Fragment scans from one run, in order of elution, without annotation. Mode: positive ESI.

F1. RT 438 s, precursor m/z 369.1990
  105.0673 [52]
  107.0821 [191]
  119.0827 [999]
  120.0861 [155]
  122.1012 [30]
  129.0667 [24]
  131.0834 [48]
  133.0599 [169]
  135.0772 [140]
  136.0815 [31]
  147.0823 [21]
  159.1129 [92]
  171.1116 [27]
  205.1248 [21]
  249.1089 [22]
  297.9852 [29]
  355.9402 [20]

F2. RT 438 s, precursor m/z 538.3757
  104.1038 [341]
  105.1062 [68]
  124.9978 [132]
  155.0085 [53]
  167.0639 [47]
  180.0638 [43]
  184.0692 [999]
  185.0730 [62]
  201.0219 [39]
  258.1000 [56]
  264.2649 [49]
  295.1896 [40]
  337.1952 [53]
  340.2235 [53]
  355.3127 [66]
  479.3204 [49]
  504.3322 [52]
  538.3752 [176]

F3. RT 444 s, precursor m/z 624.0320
  184.0722 [46]
  331.9516 [26]
  393.9686 [39]
  413.9756 [31]
  415.9715 [23]
  455.9861 [29]
  475.9919 [37]
  477.9875 [55]
  540.0053 [128]
  558.0150 [50]
  622.0283 [999]
  624.0331 [25]

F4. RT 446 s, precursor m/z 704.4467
  109.0996 [51]
  124.9991 [39]
  184.0724 [999]
  184.1007 [43]
  185.0772 [79]
  247.2423 [38]
  266.2843 [39]
  279.2668 [49]
  313.2721 [178]
  314.2739 [88]
  339.2878 [310]
  340.2920 [73]
  364.2555 [43]
  392.2966 [48]
  405.2677 [58]
  478.3206 [58]
  565.3983 [36]
  704.4470 [148]

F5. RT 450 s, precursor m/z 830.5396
  146.9787 [75]
  158.8015 [67]
  184.0712 [999]
  184.0998 [76]
  359.3669 [70]
  425.3913 [63]
  603.5411 [80]
  627.5375 [86]
  647.4755 [573]
  648.4820 [199]
  649.5026 [173]
  688.4586 [61]
  688.8915 [60]
  771.4679 [394]
  772.4694 [142]
  773.4729 [98]
  773.6300 [59]
  830.5388 [316]

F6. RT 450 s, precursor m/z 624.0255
  184.0700 [25]
  393.9652 [31]
  415.9672 [22]
  455.9801 [34]
  475.9867 [30]
  477.9820 [42]
  539.9993 [122]
  558.0082 [36]
  622.0217 [999]
  624.0250 [25]

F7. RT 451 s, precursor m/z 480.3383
  155.0072 [192]
  155.1801 [170]
  184.0690 [132]
  211.0572 [186]
  308.3260 [999]
  309.3291 [312]
  310.2998 [201]
  326.3386 [249]
  327.3437 [122]
  329.1136 [105]
  339.2795 [370]
  341.1177 [123]
  341.2997 [927]
  342.3025 [307]
  406.3029 [199]
  462.3194 [215]
  464.3265 [107]
  480.3349 [202]

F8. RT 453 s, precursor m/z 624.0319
  393.9704 [43]
  413.9768 [20]
  415.9713 [24]
  455.9853 [35]
  475.9926 [33]
  477.9875 [57]
  540.0041 [131]
  541.0055 [20]
  558.0143 [39]
  622.0284 [999]
  624.0327 [25]

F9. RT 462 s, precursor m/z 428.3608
  95.0834 [53]
  109.0995 [62]
  129.0719 [73]
  144.0968 [86]
  161.9989 [52]
  163.0140 [50]
  167.0291 [74]
  198.0886 [53]
  239.1428 [47]
  239.9888 [53]
  267.2637 [57]
  268.2639 [63]
  297.1357 [78]
  321.1985 [54]
  369.2904 [336]
  370.2945 [74]
  426.2230 [58]
  428.3607 [999]

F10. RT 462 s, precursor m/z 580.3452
  98.9801 [84]
  106.0445 [74]
  109.0982 [27]
  121.0951 [28]
  149.1275 [32]
  155.0058 [217]
  173.0166 [130]
  242.0351 [30]
  260.0434 [39]
  303.2968 [53]
  321.3044 [98]
  322.3093 [33]
  395.3408 [999]
  396.3435 [274]
  397.3439 [59]
  408.3358 [177]
  409.3380 [62]
  475.3064 [37]

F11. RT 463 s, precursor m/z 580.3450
  95.0837 [60]
  98.9813 [128]
  106.0451 [50]
  111.1123 [43]
  121.0948 [39]
  123.1116 [38]
  135.1136 [34]
  149.1270 [55]
  155.0055 [296]
  173.0147 [157]
  184.0666 [35]
  321.3057 [158]
  322.3066 [44]
  395.3404 [999]
  396.3443 [362]
  397.3478 [79]
  408.3335 [300]
  491.2301 [35]

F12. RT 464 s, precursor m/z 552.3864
  104.1031 [182]
  124.9960 [39]
  166.0577 [36]
  184.0678 [999]
  185.0721 [38]
  258.1023 [39]
  369.3247 [66]
  370.3296 [20]
  534.3748 [63]
  552.3876 [208]

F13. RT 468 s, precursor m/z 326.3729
  68.8789 [6]
  97.9849 [7]
  107.9958 [8]
  114.0993 [8]
  123.1209 [7]
  162.9486 [7]
  179.1695 [7]
  184.2031 [29]
  185.2053 [9]
  185.8750 [7]
  186.1651 [7]
  186.2182 [231]
  187.2211 [39]
  215.8904 [9]
  217.8871 [7]
  240.1029 [7]
  310.3015 [7]
  326.3733 [999]

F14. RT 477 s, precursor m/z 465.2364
  95.0858 [143]
  109.1031 [89]
  128.0609 [85]
  163.0242 [81]
  169.0560 [76]
  176.8590 [77]
  184.0738 [114]
  186.9406 [81]
  193.2112 [88]
  248.9142 [76]
  252.9826 [135]
  294.1934 [82]
  294.3134 [128]
  335.0251 [96]
  409.1773 [192]
  410.1775 [152]
  463.3033 [97]
  465.2373 [999]

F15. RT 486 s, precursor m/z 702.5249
  135.1232 [102]
  155.0059 [87]
  163.1454 [75]
  184.0686 [999]
  185.0708 [101]
  207.9935 [130]
  266.2795 [107]
  279.2607 [134]
  292.3008 [84]
  308.2908 [87]
  313.2639 [432]
  314.2663 [172]
  339.2801 [735]
  340.2837 [270]
  364.2522 [211]
  461.2474 [84]
  504.3263 [105]
  517.3719 [212]

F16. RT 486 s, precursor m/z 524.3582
  58.8997 [79]
  104.1045 [147]
  137.1314 [70]
  155.0065 [121]
  163.0093 [84]
  184.0686 [999]
  185.0718 [114]
  216.0555 [79]
  295.1889 [116]
  338.2751 [70]
  341.2986 [214]
  383.3452 [486]
  384.3459 [261]
  422.2774 [75]
  440.6872 [70]
  478.3187 [75]
  506.3449 [128]
  524.3540 [101]

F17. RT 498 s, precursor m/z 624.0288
  393.9651 [34]
  413.9722 [30]
  415.9668 [26]
  455.9826 [27]
  475.9877 [36]
  477.9835 [56]
  539.9999 [157]
  558.0109 [53]
  622.0228 [999]
  624.0269 [27]

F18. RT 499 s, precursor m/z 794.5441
  179.1396 [111]
  184.0706 [999]
  185.0712 [161]
  277.2129 [279]
  341.3021 [179]
  495.3961 [150]
  535.4278 [836]
  536.4310 [585]
  599.4980 [114]
  605.5400 [150]
  606.5452 [327]
  607.5490 [152]
  617.5084 [420]
  618.5079 [227]
  635.5143 [327]
  658.4357 [129]
  659.4269 [129]
  676.4427 [133]

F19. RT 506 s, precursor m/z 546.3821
  98.9782 [101]
  133.0600 [178]
  155.0055 [122]
  165.0877 [146]
  184.0676 [103]
  272.1735 [104]
  332.3300 [124]
  337.2074 [100]
  338.2155 [100]
  374.3706 [999]
  375.3756 [277]
  376.3783 [124]
  392.3816 [424]
  393.3882 [145]
  416.2402 [100]
  472.3509 [164]
  506.3557 [165]
  546.3826 [239]

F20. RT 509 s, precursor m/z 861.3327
  126.0533 [114]
  138.0514 [130]
  146.9798 [117]
  184.0730 [999]
  185.0743 [118]
  187.0808 [92]
  204.0856 [321]
  250.2476 [77]
  283.9966 [82]
  341.3027 [66]
  601.5187 [96]
  603.5297 [203]
  604.5228 [99]
  659.5307 [72]
  675.5038 [74]
  703.5163 [67]
  858.5861 [66]
  859.5686 [64]

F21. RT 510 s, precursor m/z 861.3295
  97.1045 [69]
  126.0536 [115]
  184.0732 [999]
  184.0997 [130]
  185.0807 [97]
  186.0755 [112]
  204.0853 [490]
  250.2533 [88]
  341.2946 [68]
  366.1375 [64]
  487.3325 [65]
  522.4825 [83]
  587.0674 [69]
  603.5320 [249]
  604.5347 [80]
  675.5171 [69]
  760.5750 [69]
  858.6544 [68]

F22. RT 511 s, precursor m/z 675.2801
  124.9996 [56]
  184.0721 [999]
  185.0750 [28]
  289.0931 [33]
  313.2762 [22]
  337.3085 [21]
  350.2646 [23]
  350.2963 [22]
  363.2822 [22]
  409.1747 [90]
  410.1782 [29]
  471.1266 [39]
  675.2795 [912]

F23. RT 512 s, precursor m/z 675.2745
  95.0850 [25]
  112.0493 [27]
  125.0057 [26]
  159.1208 [25]
  184.0708 [719]
  185.0736 [34]
  275.1967 [25]
  314.2768 [39]
  337.3029 [37]
  350.2950 [34]
  367.1872 [60]
  368.2020 [27]
  369.1801 [25]
  409.1719 [132]
  410.1752 [44]
  471.1251 [44]
  655.2961 [32]
  675.2734 [999]

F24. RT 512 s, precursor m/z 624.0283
  393.9669 [31]
  413.9718 [24]
  415.9683 [20]
  455.9804 [28]
  475.9893 [31]
  477.9840 [55]
  539.9999 [140]
  558.0109 [39]
  622.0231 [999]
  624.0271 [30]

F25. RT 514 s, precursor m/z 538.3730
  109.0987 [42]
  142.0228 [49]
  173.0149 [83]
  179.0962 [32]
  183.0629 [31]
  198.0469 [59]
  216.0582 [34]
  257.2477 [36]
  341.3294 [32]
  351.2367 [30]
  366.3640 [192]
  367.3676 [60]
  386.9872 [31]
  397.3577 [999]
  398.3628 [248]
  399.3639 [63]
  477.3208 [34]
  535.3081 [51]

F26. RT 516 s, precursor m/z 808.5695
  146.9790 [999]
  184.0697 [771]
  185.0718 [43]
  465.2283 [29]
  467.2435 [23]
  603.5237 [258]
  604.5257 [103]
  605.5319 [31]
  625.5062 [536]
  626.5085 [257]
  627.5129 [77]
  749.4956 [488]
  750.4982 [212]
  751.5029 [47]
  808.5697 [691]

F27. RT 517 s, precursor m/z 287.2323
  105.0674 [743]
  117.0673 [403]
  119.0821 [165]
  128.0600 [168]
  129.0672 [465]
  130.0720 [146]
  131.0827 [999]
  142.0760 [204]
  143.0824 [304]
  145.0986 [341]
  157.0976 [524]
  158.0986 [168]
  161.0922 [303]
  163.1056 [202]
  171.1124 [212]
  203.1734 [169]
  269.2235 [220]
  287.2307 [480]

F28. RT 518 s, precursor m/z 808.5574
  146.9766 [999]
  184.0675 [796]
  185.0686 [29]
  465.2234 [45]
  467.2372 [22]
  603.5142 [232]
  604.5179 [99]
  605.5211 [33]
  625.4970 [528]
  626.4993 [235]
  627.5058 [56]
  749.4844 [493]
  750.4870 [193]
  751.4904 [51]
  808.5566 [670]

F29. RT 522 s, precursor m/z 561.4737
  95.0828 [256]
  133.0987 [307]
  135.1123 [298]
  147.1135 [497]
  149.1274 [247]
  151.1077 [337]
  163.1430 [317]
  175.1438 [233]
  184.0662 [270]
  207.1686 [232]
  245.2207 [800]
  263.2303 [408]
  283.1062 [256]
  313.1149 [398]
  334.1589 [233]
  447.1823 [298]
  559.3997 [999]
  561.4723 [486]

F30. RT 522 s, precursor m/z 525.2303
  104.1031 [20]
  123.1210 [16]
  134.0692 [15]
  155.0074 [16]
  184.0701 [110]
  185.0726 [15]
  209.0320 [12]
  295.1343 [11]
  331.1325 [12]
  341.2968 [34]
  391.1567 [76]
  392.1625 [20]
  429.1714 [12]
  479.3259 [14]
  485.2628 [12]
  494.5461 [12]
  523.3344 [11]
  525.2293 [999]

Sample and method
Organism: Homo sapiens
Instrument: maXis
Method: organic extract, maXis
Material: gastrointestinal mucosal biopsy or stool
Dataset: Human dataset
Accession: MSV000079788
